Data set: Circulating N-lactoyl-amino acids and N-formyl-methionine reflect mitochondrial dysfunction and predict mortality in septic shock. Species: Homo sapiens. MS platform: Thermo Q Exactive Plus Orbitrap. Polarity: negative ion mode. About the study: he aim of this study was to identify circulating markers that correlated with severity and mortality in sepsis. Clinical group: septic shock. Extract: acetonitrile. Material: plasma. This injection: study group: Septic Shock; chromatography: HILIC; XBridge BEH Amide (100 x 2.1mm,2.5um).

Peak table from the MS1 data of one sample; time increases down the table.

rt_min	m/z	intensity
2.59	114.934	5.1e4
2.59	265.144	4.7e4
2.59	185.082	4.7e4
2.59	170.082	4.6e4
2.59	232.925	4.5e4
2.59	270.943	4.4e4
2.59	187.061	4.4e4
2.59	162.960	4.3e4
2.59	156.001	4.1e4
2.59	309.207	4.0e4
2.59	224.062	3.8e4
2.59	297.171	3.8e4
2.59	600.229	3.7e4
2.59	389.092	3.6e4
2.59	180.034	3.3e4
2.59	156.998	3.3e4
2.59	186.114	3.2e4
2.59	130.051	3.0e4
2.59	159.010	2.9e4
2.61	113.024	6.5e5
2.61	285.207	1.7e5
2.61	189.113	1.5e5
2.61	289.617	1.3e5
2.61	97.030	1.1e5
2.61	203.093	8.0e4
2.61	446.291	7.8e4
2.61	158.950	7.5e4
2.61	115.945	6.7e4
2.61	197.093	5.8e4
2.61	176.035	5.4e4
2.61	100.988	5.3e4
2.61	159.066	5.0e4
2.61	144.067	4.8e4
2.61	336.160	4.8e4
2.61	530.310	4.8e4
2.61	470.289	4.6e4
2.61	287.072	3.7e4
2.61	447.130	3.3e4
2.61	122.968	3.1e4
2.63	143.108	5.6e5
2.63	232.029	4.1e5
2.63	118.041	2.3e5
2.63	149.046	1.4e5
2.63	117.929	1.4e5
2.63	161.056	1.4e5
2.63	165.019	9.8e4
2.63	71.050	9.4e4
2.63	281.052	9.0e4
2.63	173.082	8.5e4
2.63	116.063	8.5e4
2.63	283.192	8.3e4
2.63	117.050	8.1e4
2.63	112.004	7.6e4
2.63	158.046	6.3e4
2.63	182.046	6.0e4
2.63	407.281	4.5e4
2.63	89.043	4.5e4
2.63	201.077	4.4e4
2.63	208.062	3.3e4
2.63	128.010	3.3e4
2.63	164.035	3.2e4
2.63	99.926	3.1e4
2.63	294.179	3.0e4
2.66	131.035	3.6e5
2.66	190.994	1.3e5
2.66	136.052	1.2e5
2.66	208.935	1.0e5
2.66	164.002	8.6e4
2.66	117.013	7.1e4
2.66	265.057	7.1e4
2.66	154.062	6.9e4
2.66	194.004	6.2e4
2.66	511.219	6.2e4
2.66	210.932	5.5e4
2.66	216.034	4.2e4
2.66	135.020	3.5e4
2.66	206.968	3.4e4
2.68	219.037	3.2e5
2.68	177.041	1.8e5
2.68	172.022	1.6e5
2.68	137.036	1.1e5
2.68	221.035	9.2e4
2.68	203.129	7.0e4
2.68	105.019	6.1e4
2.68	198.065	5.9e4
2.68	183.061	5.4e4
2.68	268.067	3.6e4
2.68	537.251	3.4e4
2.68	151.993	3.4e4
2.68	301.156	3.1e4
2.68	192.973	3.0e4
2.70	144.111	6.7e4
2.70	295.808	6.6e4
2.70	276.994	6.0e4
2.70	278.992	5.5e4
2.70	151.997	5.3e4
2.70	361.089	4.5e4
2.70	258.965	4.4e4
2.70	102.010	3.3e4
2.72	87.036	1.5e5
2.72	209.068	1.3e5
2.72	210.044	1.1e5
2.72	117.098	9.1e4
2.72	228.028	6.5e4
2.72	99.046	6.2e4
2.74	117.052	1.3e5
2.74	260.064	9.2e4
2.74	87.017	4.5e4
2.74	570.341	3.3e4
2.76	140.047	1.1e5
2.76	221.999	9.6e4
2.76	310.015	4.4e4
2.76	117.063	3.1e4
2.78	143.108	6.5e5
2.78	227.087	2.0e5
2.78	125.036	1.8e5
2.78	117.060	1.4e5
2.78	339.002	1.3e5
2.78	337.004	1.2e5
2.78	144.967	9.1e4
2.78	203.043	9.0e4
2.78	165.092	9.0e4
2.78	221.067	7.1e4
2.78	155.071	6.2e4
2.78	345.094	5.3e4
2.78	317.099	5.3e4
2.78	180.926	3.3e4
2.78	313.025	3.2e4
2.78	205.039	3.2e4
2.80	257.078	5.4e5
2.80	197.007	5.3e5
2.80	169.012	3.2e5
2.80	128.035	2.5e5
2.80	87.012	1.5e5
2.80	117.059	1.5e5
2.80	203.027	1.3e5
2.80	167.066	1.2e5
2.80	117.014	1.1e5
2.80	117.097	8.8e4
2.80	90.047	7.2e4
2.80	212.981	6.2e4
2.80	117.061	6.0e4
2.80	230.064	4.7e4
2.83	200.017	5.5e5
2.83	320.074	3.6e5
2.83	497.178	5.4e4
2.83	163.061	3.3e4
2.83	348.104	3.2e4
2.85	349.091	6.9e4
2.85	215.990	5.4e4
2.85	167.035	3.9e4
2.85	119.068	3.5e4
2.85	262.078	3.2e4
2.85	352.101	3.1e4
2.87	127.001	2.2e5
2.87	218.989	9.9e4
2.87	227.054	8.8e4
2.87	130.011	8.5e4
2.87	104.026	4.8e4
2.87	436.136	4.3e4
2.87	349.242	4.1e4
2.87	324.070	4.0e4
2.87	84.029	3.8e4
2.87	229.002	3.6e4
2.89	131.071	5.5e5
2.89	86.970	1.3e5
2.89	87.012	1.3e5
2.89	263.029	7.0e4
2.89	87.013	6.1e4
2.89	236.010	5.5e4
2.89	371.073	3.5e4
2.91	199.059	7.3e4
2.91	147.978	5.0e4
2.93	117.015	8.8e4
2.93	200.033	6.6e4
2.93	217.089	6.3e4
2.93	89.991	5.8e4
2.93	300.040	5.6e4
2.93	171.987	4.0e4
2.93	506.265	3.7e4
2.95	125.024	5.4e4
2.95	372.105	3.7e4
2.97	370.135	3.0e4
3.00	151.061	1.9e5
3.00	147.066	1.9e5
3.00	133.051	1.3e5
3.00	152.047	7.5e4
3.00	321.096	5.0e4
3.00	101.981	3.6e4
3.02	91.030	2.4e5
3.02	146.966	1.8e5
3.02	347.085	5.4e4
3.02	366.092	5.3e4
3.02	196.976	4.2e4
3.02	266.028	4.0e4
3.02	341.111	3.6e4
3.02	203.033	3.3e4
3.04	261.075	2.1e5
3.04	344.157	4.1e4
3.06	343.078	6.0e4
